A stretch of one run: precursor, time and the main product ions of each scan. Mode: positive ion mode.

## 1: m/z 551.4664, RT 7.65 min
(105.0701; 25)
(107.0858; 42)
(109.1014; 83)
(119.0856; 34)
(121.1012; 57)
(123.1169; 30)
(125.0959; 22)
(133.1014; 30)
(135.1167; 36)
(137.0959; 45)
(139.1114; 20)
(147.1164; 20)
(149.1324; 51)
(151.1120; 34)
(155.1064; 20)
(161.1323; 25)
(177.1267; 28)
(179.1425; 18)
(249.2206; 28)
(259.2056; 17)
(277.2156; 100)
(295.2257; 33)

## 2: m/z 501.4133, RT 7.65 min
(101.8985; 6)
(104.8993; 5)
(107.0857; 42)
(109.1014; 48)
(111.1170; 11)
(121.1020; 5)
(123.1169; 26)
(125.0961; 87)
(143.1070; 10)
(199.1328; 29)
(217.1432; 66)
(267.2662; 12)
(285.2802; 7)
(313.2775; 6)
(341.3044; 100)
(483.4028; 52)

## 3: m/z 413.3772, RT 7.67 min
(105.0700; 14)
(107.0858; 13)
(109.1013; 22)
(119.0854; 12)
(121.1010; 17)
(123.1169; 14)
(133.1009; 18)
(135.1167; 19)
(145.1010; 23)
(147.1166; 25)
(159.1166; 82)
(161.1322; 36)
(173.1323; 34)
(175.1478; 14)
(177.1272; 19)
(187.1476; 19)
(199.1482; 19)
(201.1638; 18)
(213.1635; 23)
(255.2103; 30)
(395.3669; 100)
(413.3816; 24)

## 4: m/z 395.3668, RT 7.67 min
(105.0701; 23)
(107.0857; 21)
(109.1014; 28)
(111.1168; 15)
(119.0855; 16)
(121.1011; 13)
(123.1168; 15)
(131.0854; 16)
(133.1010; 42)
(135.1168; 13)
(145.1010; 76)
(147.1166; 45)
(149.1323; 14)
(157.1011; 12)
(159.1166; 79)
(161.1322; 23)
(173.1322; 28)
(199.1476; 21)
(213.1637; 16)
(241.1945; 13)
(255.2101; 16)
(395.3669; 100)

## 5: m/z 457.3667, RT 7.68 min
(107.0858; 41)
(109.1014; 76)
(119.0856; 28)
(121.1012; 58)
(123.1168; 40)
(133.1010; 29)
(135.1167; 42)
(137.1323; 23)
(147.1167; 26)
(161.1324; 41)
(173.1318; 24)
(175.1481; 34)
(177.1634; 31)
(189.1631; 24)
(191.1791; 23)
(217.1942; 23)
(255.2108; 24)
(295.2407; 22)
(311.2724; 60)
(405.3506; 59)
(423.3618; 100)
(457.3648; 25)

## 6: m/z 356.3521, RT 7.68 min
(100.0761; 34)
(107.0858; 36)
(109.1013; 63)
(111.0809; 30)
(111.1171; 100)
(114.0914; 38)
(121.1011; 57)
(123.1169; 23)
(125.0962; 30)
(125.1324; 27)
(128.1070; 22)
(135.1169; 59)
(139.1115; 21)
(142.1227; 8)
(149.1324; 39)
(153.1268; 15)
(163.1477; 24)
(177.1639; 8)
(303.3037; 22)
(321.3159; 20)
(338.3410; 56)
(356.3520; 21)

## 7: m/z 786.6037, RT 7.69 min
(109.1015; 7)
(121.1012; 4)
(124.9999; 5)
(184.0732; 100)
(260.2371; 12)
(261.2203; 11)
(262.2527; 4)
(278.2475; 16)
(296.2591; 5)
(606.5437; 20)

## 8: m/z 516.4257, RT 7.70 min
(109.1014; 23)
(113.0600; 6)
(123.1169; 39)
(133.1010; 17)
(145.0859; 6)
(151.1117; 9)
(169.1218; 12)
(187.1326; 18)
(201.1479; 7)
(215.1278; 6)
(229.1799; 6)
(239.2370; 13)
(243.1234; 13)
(243.1586; 45)
(285.2415; 6)
(313.2731; 100)
(341.3049; 20)
(355.2848; 14)
(369.2998; 20)
(383.3159; 18)
(411.3108; 8)
(481.3888; 50)

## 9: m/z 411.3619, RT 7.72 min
(107.0856; 11)
(109.1013; 38)
(111.1171; 11)
(121.1012; 10)
(123.1170; 17)
(133.1013; 9)
(135.1171; 12)
(145.1007; 11)
(147.1166; 11)
(157.1011; 25)
(159.1168; 23)
(161.1326; 11)
(171.1171; 11)
(175.1122; 9)
(185.1326; 11)
(199.1476; 11)
(211.1482; 16)
(225.1631; 11)
(253.1945; 16)
(324.2809; 11)
(393.3512; 81)
(411.3627; 100)

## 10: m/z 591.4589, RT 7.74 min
(105.0701; 5)
(109.1015; 13)
(121.1017; 5)
(123.1169; 5)
(135.1173; 4)
(183.0627; 16)
(209.0787; 35)
(223.0941; 16)
(237.1093; 27)
(279.1559; 19)
(307.1871; 11)
(309.1301; 4)
(313.2740; 5)
(317.2086; 16)
(335.1838; 7)
(335.2186; 100)
(355.2850; 4)
(363.1769; 10)
(409.3316; 5)
(411.3618; 27)
(503.3324; 27)

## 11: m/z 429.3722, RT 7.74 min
(107.0857; 4)
(109.1013; 7)
(111.1169; 4)
(121.1011; 4)
(123.1168; 5)
(133.1010; 4)
(135.1166; 5)
(145.1009; 4)
(147.1165; 5)
(149.1322; 4)
(157.1009; 5)
(159.1165; 7)
(163.1113; 4)
(173.1322; 4)
(175.1115; 13)
(211.1477; 3)
(229.1583; 4)
(253.1944; 5)
(271.2050; 4)
(393.3506; 14)
(411.3612; 29)
(429.3719; 100)

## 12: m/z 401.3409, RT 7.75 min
(105.0702; 8)
(107.0858; 18)
(109.1013; 19)
(111.1171; 11)
(119.0855; 10)
(121.1012; 26)
(123.1169; 11)
(133.1013; 11)
(135.1168; 79)
(137.1323; 7)
(147.1165; 6)
(149.1325; 23)
(161.0959; 9)
(161.1319; 7)
(163.1480; 34)
(177.1637; 26)
(191.1788; 8)
(243.1731; 16)
(273.2567; 10)
(275.2729; 100)
(383.3302; 15)
(401.3416; 57)

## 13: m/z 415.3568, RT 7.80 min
(107.0857; 25)
(109.1013; 41)
(111.1169; 26)
(119.0855; 24)
(121.1015; 26)
(123.1169; 25)
(133.1011; 26)
(135.1168; 22)
(145.1011; 27)
(147.1168; 27)
(149.1326; 26)
(157.1012; 24)
(159.1170; 29)
(171.1165; 22)
(175.1115; 44)
(229.1584; 28)
(257.1898; 28)
(271.2046; 26)
(343.2996; 29)
(379.3353; 41)
(397.3454; 100)
(415.3542; 23)

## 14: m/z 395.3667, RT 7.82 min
(105.0702; 23)
(107.0858; 24)
(109.1014; 34)
(111.1171; 13)
(119.0854; 17)
(121.1014; 25)
(123.1170; 22)
(131.0853; 19)
(133.1011; 42)
(135.1168; 25)
(145.1011; 67)
(147.1168; 47)
(149.1325; 20)
(157.1014; 15)
(159.1167; 84)
(161.1321; 22)
(173.1323; 26)
(185.1322; 13)
(199.1478; 13)
(241.1945; 16)
(255.2107; 16)
(395.3683; 100)

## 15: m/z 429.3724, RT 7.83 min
(107.0858; 4)
(109.1014; 8)
(111.1167; 3)
(121.1015; 4)
(123.1168; 4)
(133.1010; 4)
(135.1169; 5)
(147.1166; 4)
(149.1327; 4)
(157.1011; 6)
(159.1166; 8)
(163.1478; 4)
(171.1161; 4)
(175.1114; 8)
(211.1484; 3)
(213.1635; 3)
(253.1945; 6)
(271.2058; 4)
(383.3672; 3)
(393.3506; 15)
(411.3616; 26)
(429.3722; 100)

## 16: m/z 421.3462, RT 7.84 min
(109.1014; 6)
(121.1013; 9)
(133.1010; 4)
(159.1168; 6)
(173.1323; 27)
(175.1479; 13)
(191.1791; 8)
(199.1479; 7)
(217.1584; 100)
(421.3461; 5)

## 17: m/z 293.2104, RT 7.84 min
(133.1011; 4)
(149.0958; 5)
(151.1117; 100)
(163.1114; 11)
(177.1272; 10)
(223.1328; 9)
(275.2005; 9)
(293.2111; 15)

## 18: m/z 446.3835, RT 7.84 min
(109.1015; 18)
(123.1167; 6)
(127.1119; 5)
(137.1326; 4)
(173.1171; 100)
(201.1489; 30)
(239.2358; 6)
(285.2428; 20)
(313.2731; 71)
(411.3461; 64)
(429.3759; 4)

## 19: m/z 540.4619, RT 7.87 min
(110.0968; 8)
(111.0807; 6)
(120.0811; 7)
(121.0649; 8)
(126.0913; 21)
(138.0913; 100)
(139.0753; 17)
(156.1018; 67)
(174.1123; 26)
(504.4446; 5)
(522.4510; 56)
(540.4634; 34)

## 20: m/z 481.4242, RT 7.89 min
(105.0703; 25)
(107.0857; 33)
(109.1015; 100)
(111.1169; 39)
(119.0857; 40)
(121.1013; 46)
(123.0807; 28)
(123.1169; 55)
(133.1010; 60)
(135.1166; 27)
(137.0957; 23)
(137.1328; 20)
(147.1167; 51)
(149.1326; 23)
(151.1115; 26)
(161.1322; 50)
(163.1476; 26)
(165.1275; 21)
(175.1478; 28)
(189.1642; 20)
(245.2257; 30)
(263.2372; 18)

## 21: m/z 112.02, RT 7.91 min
(100.9571; 100)

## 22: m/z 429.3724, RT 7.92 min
(107.0857; 17)
(109.1014; 37)
(121.1013; 19)
(123.1168; 22)
(127.0754; 16)
(133.1010; 21)
(135.1167; 19)
(145.1010; 18)
(147.1167; 25)
(149.1322; 19)
(157.1010; 32)
(159.1165; 29)
(161.1323; 15)
(173.1319; 15)
(175.1119; 23)
(211.1479; 19)
(229.1584; 17)
(253.1950; 21)
(271.2059; 17)
(393.3513; 72)
(411.3615; 100)
(429.3718; 64)

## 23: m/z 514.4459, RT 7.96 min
(109.1015; 11)
(121.1010; 11)
(123.1170; 5)
(135.1168; 11)
(141.1272; 12)
(149.0960; 5)
(153.1270; 17)
(169.1585; 5)
(183.1379; 100)
(233.2262; 11)
(251.2365; 29)
(261.2207; 15)
(279.2312; 64)

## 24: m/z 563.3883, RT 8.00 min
(109.1012; 6)
(123.1166; 3)
(181.0832; 59)
(195.0997; 5)
(209.1144; 19)
(285.1669; 4)
(293.2074; 3)
(307.1513; 17)
(313.1989; 3)
(335.1827; 10)
(355.2842; 9)
(377.2637; 3)
(383.3152; 16)
(391.2410; 2)
(405.2934; 4)
(447.3033; 5)
(453.3547; 7)
(475.3389; 36)
(563.3875; 100)

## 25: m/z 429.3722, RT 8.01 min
(107.0858; 25)
(109.1014; 39)
(111.1171; 31)
(121.1013; 27)
(123.1169; 29)
(133.1012; 25)
(135.1169; 24)
(145.1011; 30)
(147.1166; 30)
(157.1011; 25)
(159.1168; 37)
(171.1167; 23)
(175.1117; 56)
(185.1323; 24)
(213.1637; 24)
(217.1583; 24)
(229.1585; 34)
(271.2054; 28)
(357.3145; 32)
(393.3511; 39)
(411.3615; 100)
(429.3722; 23)

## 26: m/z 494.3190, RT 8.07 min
(253.0419; 42)
(309.1045; 92)
(365.1670; 100)
(421.2278; 5)

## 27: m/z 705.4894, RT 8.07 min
(109.1013; 2)
(184.0735; 8)
(323.1815; 8)
(351.2133; 27)
(355.2823; 1)
(407.2372; 1)
(449.2462; 5)
(477.2800; 6)
(531.3994; 2)
(617.4378; 17)
(645.4662; 1)
(687.4799; 1)
(705.4897; 100)

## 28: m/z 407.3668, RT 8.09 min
(105.0699; 18)
(107.0856; 24)
(109.1013; 53)
(119.0856; 23)
(121.1012; 34)
(123.1170; 25)
(133.1012; 23)
(135.1168; 22)
(147.1166; 46)
(149.1322; 21)
(161.1323; 29)
(175.1480; 16)
(177.1636; 17)
(189.1638; 18)
(191.1792; 26)
(201.1634; 18)
(203.1792; 100)
(217.1950; 31)
(229.1944; 21)
(255.2104; 29)
(269.2255; 24)
(407.3681; 74)

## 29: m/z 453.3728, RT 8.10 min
(107.0857; 10)
(109.1014; 46)
(121.1013; 14)
(123.1169; 41)
(135.1168; 13)
(137.1323; 100)
(149.1324; 15)
(173.1324; 15)
(175.1479; 19)
(179.1793; 12)
(187.1479; 18)
(189.1635; 12)
(199.1478; 11)
(201.1635; 22)
(203.1792; 34)
(213.1634; 26)
(215.1791; 29)
(241.1945; 16)
(243.2103; 36)
(255.2102; 20)
(269.2259; 14)
(393.3510; 53)

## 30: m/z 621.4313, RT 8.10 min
(109.1009; 4)
(189.1109; 2)
(211.0940; 34)
(227.1273; 6)
(239.1254; 13)
(239.2350; 3)
(249.1083; 3)
(255.1568; 4)
(277.1382; 3)
(291.1929; 4)
(309.2006; 4)
(337.2311; 5)
(343.2079; 3)
(365.1930; 15)
(365.2328; 2)
(383.3125; 5)
(411.3468; 14)
(433.3251; 5)
(449.2824; 2)
(505.3484; 10)
(533.3848; 9)
(621.4324; 100)

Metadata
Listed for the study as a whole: Homo sapiens, Felis catus
Mass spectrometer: qExactive
Study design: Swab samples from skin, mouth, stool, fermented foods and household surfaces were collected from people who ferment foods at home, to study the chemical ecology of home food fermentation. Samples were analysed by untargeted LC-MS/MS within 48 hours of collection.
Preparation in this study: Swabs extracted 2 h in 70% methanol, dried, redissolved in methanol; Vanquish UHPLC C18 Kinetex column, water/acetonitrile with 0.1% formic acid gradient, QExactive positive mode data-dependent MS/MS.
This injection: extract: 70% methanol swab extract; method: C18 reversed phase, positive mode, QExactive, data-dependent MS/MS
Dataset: Fermentation Festival Samples GNPS
